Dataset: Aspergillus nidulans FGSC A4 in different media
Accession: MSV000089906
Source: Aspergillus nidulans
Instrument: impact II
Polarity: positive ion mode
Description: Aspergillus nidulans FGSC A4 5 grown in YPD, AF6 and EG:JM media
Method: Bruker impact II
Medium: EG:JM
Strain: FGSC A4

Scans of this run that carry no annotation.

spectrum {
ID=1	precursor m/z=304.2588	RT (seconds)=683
212.2328/100.0
302.2657/30.9
213.2358/29.0
242.2441/23.2
268.2595/20.9
158.0059/20.8
159.9987/16.4
301.2646/16.3
184.8595/16.0
289.1770/15.6
193.1174/15.5
109.0943/15.4
142.1155/15.0
206.9652/14.9
}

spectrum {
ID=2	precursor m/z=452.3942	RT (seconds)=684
155.1011/100.0
239.1454/83.7
133.0802/77.0
450.4672/66.8
212.2332/52.3
172.1281/44.4
268.2970/32.2
339.2050/28.0
177.1071/24.9
195.1174/24.6
341.2003/21.5
256.2607/20.7
184.0225/19.8
182.1487/14.3
}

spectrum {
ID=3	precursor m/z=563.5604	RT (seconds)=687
282.2768/100.0
247.2389/26.4
265.2501/25.7
283.2801/18.7
248.2423/6.0
284.2904/5.2
266.2537/5.1
}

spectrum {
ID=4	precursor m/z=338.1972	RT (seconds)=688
220.1266/100.0
170.0070/58.8
206.1110/57.4
184.0213/47.4
336.2492/38.0
183.9961/33.6
135.1112/31.0
240.2285/28.2
282.2765/27.7
121.0959/25.6
154.1172/24.1
261.2186/19.5
161.1277/19.0
167.1382/18.5
}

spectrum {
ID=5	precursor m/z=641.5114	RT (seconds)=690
318.2386/100.0
263.2345/69.3
280.2614/55.7
245.2232/46.5
155.1017/34.4
220.1275/24.6
170.1128/24.1
172.1284/20.7
283.2613/20.3
279.2298/17.5
302.2438/16.1
311.2933/16.0
319.2418/15.7
281.2647/15.1
}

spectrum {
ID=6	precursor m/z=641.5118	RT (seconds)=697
318.2385/100.0
263.2342/89.1
280.2614/85.6
245.2232/78.5
170.1125/43.0
155.1021/37.7
283.2610/36.6
311.2928/24.0
172.1282/20.9
220.1277/20.6
319.2422/20.2
279.2296/18.6
264.2383/17.7
302.2432/16.4
}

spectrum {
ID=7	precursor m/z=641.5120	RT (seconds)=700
318.2388/100.0
280.2614/76.3
263.2342/74.0
245.2235/53.6
283.2613/37.1
170.1126/29.1
311.2921/25.8
220.1271/22.7
279.2303/21.4
302.2433/19.0
155.1016/18.8
319.2419/18.5
281.2658/16.3
172.1289/16.3
}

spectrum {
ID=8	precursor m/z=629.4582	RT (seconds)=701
195.1337/100.0
318.2388/56.7
151.1426/17.1
167.1382/14.9
196.1371/14.2
434.3184/12.9
334.2330/11.0
319.2425/10.7
149.1272/9.6
245.2230/9.0
263.2341/8.9
336.2499/8.7
139.0697/8.3
220.1268/8.2
}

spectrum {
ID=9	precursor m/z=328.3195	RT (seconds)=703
215.8858/100.0
326.3765/69.9
284.2921/40.3
230.8613/39.1
217.8814/35.2
310.3079/33.6
220.8647/29.6
233.8968/28.1
243.8823/25.2
311.2928/19.9
147.1115/18.6
270.2774/17.1
186.2172/16.6
216.8852/14.5
}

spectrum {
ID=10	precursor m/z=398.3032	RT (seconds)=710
311.2923/100.0
396.4199/89.3
158.1493/79.5
283.2607/55.7
256.2605/30.9
396.3838/26.3
156.1332/24.0
142.1172/20.3
158.9897/18.8
284.2922/18.2
379.3138/17.9
170.9899/15.6
312.2954/14.8
184.9811/13.0
}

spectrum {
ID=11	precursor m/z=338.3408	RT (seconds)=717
220.1272/100.0
336.2491/62.7
163.1426/49.3
149.1268/43.2
206.1108/41.7
184.0217/40.2
135.1107/39.9
261.2177/37.2
278.2451/36.5
295.2726/35.7
240.2285/34.4
121.0952/32.0
170.0060/31.1
243.2076/29.5
}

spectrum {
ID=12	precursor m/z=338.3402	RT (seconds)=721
220.1273/100.0
278.2460/73.2
206.1116/62.1
135.1116/56.9
295.2713/45.9
121.0956/40.4
336.2477/39.4
261.2195/37.7
163.1436/37.1
149.1270/36.0
243.2073/35.9
240.2276/35.6
280.2615/29.3
170.0055/27.5
}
